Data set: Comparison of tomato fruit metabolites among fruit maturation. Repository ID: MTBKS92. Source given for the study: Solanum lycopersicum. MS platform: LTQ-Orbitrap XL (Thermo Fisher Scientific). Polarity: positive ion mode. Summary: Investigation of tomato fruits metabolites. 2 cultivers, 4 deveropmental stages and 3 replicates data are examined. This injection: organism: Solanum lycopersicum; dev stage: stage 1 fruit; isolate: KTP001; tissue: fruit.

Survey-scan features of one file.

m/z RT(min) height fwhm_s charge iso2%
238.055 10.33 3.3e4 17 - -
355.089 10.36 5.3e4 10 - -
335.134 10.36 4.8e4 12 - -
334.140 10.36 4.5e4 13 - -
327.099 10.39 5.8e4 26 - -
190.071 10.39 3.5e4 73 - -
241.107 10.41 8.7e4 16 - -
578.167 10.41 3.6e4 31 - -
276.180 10.44 2.8e5 13 1 -
282.097 10.44 8.3e4 14 - -
436.181 10.47 2.6e5 14 1 -
327.113 10.47 5.8e4 10 - -
327.108 10.50 3.4e4 13 - -
327.101 10.53 5.9e4 20 - -
578.026 10.53 3.6e4 18 - -
131.086 10.57 3.9e4 9 - -
406.207 10.60 2.0e5 15 1 -
354.176 10.60 9.5e4 11 - -
607.235 10.60 5.3e4 20 - -
175.097 10.60 5.0e4 11 - -
434.238 10.60 4.7e4 13 - -
327.078 10.66 4.7e4 13 - -
127.039 10.69 2.2e5 336 - -
327.083 10.72 4.5e4 15 - -
295.165 10.72 3.5e4 13 - -
374.144 10.78 9.5e4 13 - -
199.299 10.81 6.6e4 30 - -
406.171 10.81 4.3e4 11 - -
327.091 10.85 5.6e4 13 - -
578.335 10.85 3.6e4 19 - -
578.213 10.85 3.6e4 24 - -
210.076 10.91 1.1e5 17 - -
389.155 10.94 1.5e5 15 - -
578.161 10.94 3.5e4 13 - -
464.213 10.97 1.2e5 11 1 -
290.160 10.97 3.4e4 36 - -
578.288 10.97 3.4e4 21 - -
445.182 11.00 2.6e5 15 1 -
428.155 11.00 6.7e4 13 - -
327.086 11.00 3.6e4 15 - -
276.217 11.03 4.4e4 24 - -
327.076 11.03 4.2e4 15 - -
277.166 11.06 4.4e4 9 - -
225.076 11.13 1.7e5 13 - -
404.155 11.13 8.7e4 11 - -
235.176 11.13 4.4e4 13 - -
199.294 11.13 3.7e4 6 - -
578.136 11.13 3.4e4 39 - -
207.138 11.16 1.5e5 7 - -
207.065 11.16 5.8e4 13 - -
578.189 11.16 4.0e4 22 - -
389.217 11.16 3.4e4 13 - -
203.223 11.19 2.0e5 15 1 -
374.145 11.19 4.7e4 15 - -
199.298 11.19 3.9e4 13 - -
151.112 11.22 1.6e5 15 - -
177.055 11.22 1.1e5 13 - -
404.228 11.22 7.1e4 15 1 -
327.070 11.22 6.8e4 17 - -
129.139 11.22 5.5e4 15 - -
577.986 11.22 4.1e4 20 - -
160.141 11.25 2.8e5 15 2 -
225.149 11.25 1.7e5 17 1 -
357.118 11.25 1.0e5 13 - -
432.259 11.25 6.6e4 15 - -
199.300 11.28 7.0e4 30 - -
578.217 11.28 3.7e4 13 - -
394.243 11.31 8.3e4 13 1 -
274.201 11.31 6.6e4 20 - -
372.129 11.34 2.4e5 15 1 -
199.301 11.34 7.0e4 13 - -
193.071 11.34 5.6e4 13 - -
400.218 11.37 1.2e5 11 1 -
178.175 11.37 6.3e4 19 - -
161.149 11.37 4.5e4 9 - -
577.935 11.37 4.1e4 15 - -
169.662 11.41 7.7e4 15 - -
355.343 11.41 3.6e4 11 - -
209.117 11.44 1.3e5 22 1 -
434.238 11.44 8.9e4 22 1 -
411.162 11.44 7.8e4 13 - -
191.107 11.44 7.2e4 13 - -
327.082 11.44 5.7e4 18 - -
577.887 11.44 4.1e4 11 - -
443.100 11.44 4.1e4 20 - -
214.067 11.44 4.0e4 7 - -
578.035 11.47 3.7e4 41 - -
464.212 11.53 7.7e4 13 - -
578.110 11.53 4.5e4 9 - -
307.165 11.56 1.1e5 13 1 -
327.074 11.56 7.0e4 45 - -
684.235 11.56 6.9e4 13 1 -
474.176 11.56 6.5e4 13 1 -
199.295 11.56 6.2e4 7 - -
474.281 11.56 4.1e4 17 - -
474.260 11.56 4.0e4 9 - -
578.282 11.56 3.5e4 9 - -
225.112 11.62 5.2e4 17 - -
408.223 11.62 4.5e4 17 - -
387.165 11.62 3.3e4 13 - -
225.149 11.65 2.7e5 11 1 -
189.127 11.65 2.4e5 11 1 -
232.191 11.65 2.3e5 9 1 -
207.138 11.65 1.4e5 13 1 -
404.228 11.65 1.1e5 11 1 -
293.116 11.65 7.4e4 11 - -
423.179 11.65 6.6e4 11 - -
436.342 11.65 6.4e4 341 - -
199.299 11.65 5.7e4 13 - -
246.170 11.65 5.0e4 106 - -
578.367 11.65 4.9e4 13 - -
123.117 11.65 4.1e4 15 - -
369.191 11.68 5.2e4 13 - -
290.150 11.68 4.8e4 11 - -
578.204 11.71 3.4e4 17 - -
276.217 11.75 9.5e4 21 - -
356.191 11.75 4.3e4 11 - -
578.144 11.75 3.4e4 19 - -
230.175 11.78 4.0e4 15 - -
578.215 11.78 3.7e4 21 - -
905.256 11.84 6.2e4 13 1 -
199.296 11.87 6.7e4 17 - -
440.148 11.90 5.9e4 15 - -
235.175 11.93 3.6e4 45 - -
340.103 11.93 3.5e4 19 - -
596.255 11.96 5.5e4 13 - -
487.192 11.96 5.1e4 11 - -
325.139 11.96 4.7e4 11 - -
388.254 11.96 4.1e4 21 - -
199.293 12.03 6.2e4 11 - -
225.076 12.03 4.7e4 15 - -
320.243 12.06 5.4e4 15 - -
357.118 12.06 3.9e4 13 - -
177.055 12.09 5.5e4 13 - -
327.053 12.09 4.5e4 26 - -
252.087 12.12 1.1e5 17 - -
339.107 12.12 6.5e4 13 - -
578.102 12.12 4.5e4 36 - -
206.081 12.12 4.1e4 19 - -
125.096 12.12 3.3e4 82 - -
183.186 12.15 2.9e5 17 1 -
274.201 12.15 8.7e4 13 - -
327.048 12.15 5.3e4 15 - -
578.209 12.15 3.3e4 28 - -
540.229 12.18 1.4e5 11 1 -
408.223 12.18 1.2e5 22 1 -
211.133 12.18 9.3e4 28 - -
361.149 12.18 6.4e4 13 - -
199.096 12.18 4.6e4 9 - -
578.358 12.18 3.5e4 17 - -
327.059 12.25 6.3e4 24 - -
578.338 12.25 4.9e4 8 - -
578.183 12.25 4.1e4 21 - -
578.256 12.25 3.6e4 13 - -
199.297 12.28 7.6e4 28 - -
219.149 12.31 8.5e4 13 - -
773.214 12.31 8.2e4 11 1 -
264.147 12.34 2.4e5 9 2 -
229.143 12.34 1.6e5 24 1 -
327.070 12.34 5.3e4 32 - -
367.196 12.34 4.4e4 9 - -
413.207 12.34 4.1e4 9 - -
336.155 12.37 1.0e5 11 2 -
205.143 12.37 9.1e4 11 - -
384.223 12.37 6.9e4 13 - -
536.197 12.37 4.8e4 17 - -
391.196 12.37 4.0e4 19 - -
199.292 12.40 6.3e4 7 - -
577.833 12.40 3.3e4 19 - -
712.230 12.43 1.0e5 13 1 -
596.219 12.43 5.4e4 13 - -
577.945 12.43 3.9e4 15 - -
484.200 12.46 7.9e4 11 - -
199.295 12.46 7.4e4 11 - -
312.228 12.46 5.4e4 13 - -
285.097 12.46 4.1e4 9 - -
577.977 12.46 4.0e4 17 - -
577.918 12.46 3.5e4 13 - -
295.102 12.49 1.8e5 13 - -
153.055 12.49 1.2e5 9 - -
577.926 12.49 3.6e4 19 - -
492.207 12.49 3.3e4 9 - -
469.132 12.52 4.5e4 9 - -
153.127 12.52 4.0e4 22 - -
235.175 12.55 3.4e4 26 - -
327.062 12.59 5.4e4 24 - -
188.128 12.62 1.0e5 13 - -
327.058 12.62 6.0e4 28 - -
363.165 12.62 4.0e4 11 - -
675.320 12.65 1.3e5 11 1 -
170.118 12.65 7.4e4 13 - -
201.112 12.65 7.1e4 15 - -
525.218 12.65 6.3e4 11 - -
578.154 12.65 4.0e4 11 - -
542.244 12.65 3.4e4 9 - -
668.240 12.68 2.0e5 11 1 -
578.029 12.68 4.1e4 26 - -
503.223 12.68 3.9e4 11 - -
285.133 12.71 4.6e4 11 - -
327.067 12.71 4.0e4 11 - -
540.228 12.80 3.9e4 13 - -
818.412 12.80 3.3e4 13 - -
702.297 12.83 3.3e4 11 - -
339.107 12.86 7.3e4 20 - -
548.234 12.86 3.3e4 11 - -
199.297 12.92 6.8e4 30 - -
282.097 12.92 6.7e4 15 - -
172.133 12.96 7.8e4 26 - -
578.089 12.96 4.7e4 11 - -
236.092 12.96 3.7e4 18 - -
578.000 12.96 3.3e4 24 - -
207.102 12.99 9.7e4 11 - -
225.112 12.99 4.8e4 17 - -
475.211 12.99 4.2e4 15 - -
155.107 13.02 8.0e4 604 - -
279.159 13.02 4.7e4 20 - -
578.012 13.02 4.0e4 15 - -
207.065 13.02 3.4e4 15 - -
290.196 13.08 8.5e4 15 1 -
452.249 13.08 8.2e4 11 - -
357.118 13.08 5.9e4 13 - -
177.055 13.08 5.5e4 13 - -
577.906 13.08 3.4e4 31 - -
412.218 13.11 1.2e5 11 1 -
264.147 13.11 5.1e4 9 2 -
693.235 13.14 8.3e4 17 1 -
235.176 13.14 4.6e4 13 - -
577.812 13.20 3.8e4 9 - -
474.176 13.26 1.9e5 11 1 -
199.298 13.26 6.7e4 19 - -
492.186 13.29 9.4e4 11 1 -
327.072 13.29 6.4e4 34 - -
368.155 13.29 4.3e4 13 - -
577.928 13.29 3.3e4 22 - -
327.087 13.32 5.1e4 13 - -
432.280 13.32 4.7e4 13 - -
434.202 13.32 3.3e4 11 - -
420.223 13.42 2.5e5 19 1 -
240.159 13.42 2.1e5 21 1 -
419.191 13.42 7.4e4 11 1 -
437.202 13.42 7.4e4 11 - -
327.077 13.42 6.3e4 26 - -
578.080 13.42 4.6e4 11 - -
459.216 13.42 4.0e4 13 - -
258.170 13.45 2.9e5 21 1 -
321.192 13.45 1.2e5 11 1 -
153.127 13.45 9.7e4 13 - -
578.138 13.45 3.8e4 43 - -
232.191 13.48 1.1e5 13 - -
578.013 13.48 4.0e4 24 - -
199.300 13.51 6.5e4 21 - -
327.089 13.54 3.8e4 8 - -
235.176 13.57 4.7e4 9 - -
327.082 13.61 5.9e4 23 - -
577.890 13.64 4.3e4 9 - -
577.938 13.73 3.7e4 21 - -
578.066 13.76 5.6e4 9 - -
207.065 13.89 4.4e4 13 - -
387.129 13.89 3.8e4 11 - -
578.055 13.92 3.9e4 8 - -
578.127 13.92 3.8e4 21 - -
378.249 13.92 3.3e4 17 - -
135.117 13.95 2.1e5 11 1 -
153.127 13.95 1.4e5 13 - -
333.191 13.95 1.1e5 11 - -
374.145 13.95 1.0e5 13 - -
107.086 13.95 8.2e4 11 - -
315.180 13.95 6.8e4 11 - -
350.217 13.95 4.2e4 21 - -
473.202 13.95 3.9e4 15 - -
225.149 13.98 7.7e4 13 - -
492.186 13.98 4.8e4 13 - -
207.138 13.98 4.2e4 11 - -
387.201 14.01 1.3e5 11 - -
137.096 14.01 5.4e4 39 - -
304.175 14.01 4.6e4 21 - -
578.180 14.01 3.3e4 19 - -
199.300 14.04 8.5e4 34 - -
327.072 14.07 7.2e4 15 - -
235.184 14.07 5.9e4 13 - -
578.237 14.07 4.3e4 13 - -
578.197 14.07 4.1e4 22 - -
578.344 14.07 3.4e4 13 - -
578.170 14.07 3.3e4 26 - -
422.202 14.10 2.4e5 15 1 -
243.123 14.10 1.8e5 15 1 -
615.241 14.10 5.2e4 11 - -
669.361 14.10 4.2e4 8 - -
207.102 14.10 4.1e4 13 - -
578.300 14.10 4.0e4 20 - -
335.184 14.10 3.8e4 9 - -
430.255 14.14 1.4e5 15 1 -
225.112 14.14 7.7e4 15 - -
285.158 14.14 3.5e4 7 - -
578.310 14.14 3.4e4 20 - -
327.085 14.17 5.1e4 7 - -
369.118 14.20 1.6e5 13 1 -
177.055 14.20 7.8e4 13 - -
556.204 14.20 4.6e4 9 - -
199.301 14.23 6.5e4 17 - -
201.142 14.23 4.9e4 13 - -
260.186 14.23 4.0e4 26 - -
231.123 14.23 3.3e4 39 - -
327.076 14.26 6.5e4 15 - -
682.255 14.29 8.5e4 13 1 -
700.281 14.32 5.4e4 9 1 -
189.127 14.32 3.7e4 9 - -
490.228 14.35 4.1e4 11 - -
456.186 14.38 2.7e5 11 1 -
235.184 14.38 4.7e4 41 - -
629.257 14.41 8.2e4 11 1 -
582.276 14.41 4.6e4 22 - -
199.296 14.41 4.0e4 11 - -
578.689 14.41 4.0e4 11 - -
392.288 14.44 5.9e4 699 - -
327.106 14.44 4.3e4 21 - -
195.123 14.47 4.5e4 100 - -
235.175 14.47 3.9e4 11 - -
302.232 14.51 3.5e4 13 - -
416.373 14.51 3.4e4 97 - -
479.202 14.54 9.1e4 9 - -
476.306 14.54 6.0e4 13 - -
327.094 14.57 5.0e4 30 - -
578.712 14.57 4.2e4 20 - -
199.299 14.63 5.8e4 17 - -
864.483 14.63 4.0e4 17 - -
158.003 14.66 2.8e5 78 - -
194.081 14.66 2.1e5 108 - -
109.101 14.66 3.3e4 59 - -
199.299 14.69 7.4e4 55 - -
327.098 14.69 3.9e4 8 - -
480.169 14.69 3.7e4 11 - -
199.303 14.73 6.4e4 19 - -
273.087 14.73 4.4e4 11 - -
578.257 14.73 3.4e4 49 - -
578.565 14.76 3.4e4 34 - -
447.222 14.79 3.6e4 11 - -
338.196 14.82 4.2e4 13 - -
578.410 14.82 4.0e4 25 - -
369.118 14.85 4.9e4 11 - -
119.107 14.85 3.7e4 96 - -
177.055 14.85 3.6e4 11 - -
199.096 14.91 2.7e5 13 1 -
361.149 14.91 2.7e5 13 1 -
378.176 14.91 1.6e5 13 1 -
163.133 14.91 1.5e5 514 1 -
181.086 14.91 1.2e5 13 - -
163.075 14.91 6.1e4 13 - -
343.139 14.91 4.2e4 11 - -
578.530 14.91 3.8e4 40 - -
107.070 14.91 3.8e4 40 - -
455.191 14.95 2.3e5 11 1 -
207.138 14.95 1.0e5 26 - -
437.181 14.95 9.5e4 11 1 -
249.060 14.95 7.2e4 11 - -
419.170 14.95 5.1e4 15 - -
518.259 14.95 4.7e4 13 - -
495.183 14.95 4.4e4 11 - -
303.090 14.95 4.2e4 13 - -
527.121 14.95 3.7e4 8 - -
214.180 14.95 3.7e4 13 - -
465.281 14.98 8.0e4 21 1 -
376.233 14.98 3.9e4 37 - -
455.249 14.98 3.3e4 11 - -
235.177 15.10 4.8e4 10 - -
484.200 15.10 4.3e4 11 - -
578.705 15.14 4.0e4 13 - -
578.660 15.14 3.9e4 13 - -
578.480 15.17 3.8e4 53 - -
327.101 15.20 5.5e4 13 - -
212.164 15.26 4.8e4 11 - -
630.277 15.26 4.2e4 12 - -
235.176 15.26 4.0e4 32 - -
320.186 15.29 9.0e4 11 - -
235.184 15.29 4.7e4 19 - -
338.196 15.29 3.9e4 12 - -
190.056 15.32 3.7e4 38 - -
190.069 15.32 3.5e4 78 - -
578.450 15.32 3.3e4 11 - -
250.191 15.35 8.2e4 10 - -
241.143 15.35 5.2e4 16 - -
414.233 15.35 4.0e4 10 - -
448.747 15.35 3.7e4 10 2 -
190.061 15.37 3.6e4 78 - -
327.087 15.40 6.1e4 16 - -
199.096 15.40 4.9e4 17 - -
223.133 15.40 4.8e4 12 - -
167.107 15.40 4.1e4 21 - -
181.086 15.40 3.8e4 16 - -
348.275 15.40 3.4e4 7 - -
378.176 15.43 7.9e4 14 1 -
364.197 15.43 4.7e4 10 - -
578.514 15.43 4.1e4 36 - -
185.117 15.43 3.9e4 36 - -
235.184 15.55 6.6e4 11 - -
433.170 15.55 4.2e4 11 - -
578.213 15.58 3.7e4 22 - -
245.138 15.61 6.4e4 17 - -
314.139 15.61 5.0e4 13 - -
578.347 15.61 3.9e4 15 - -
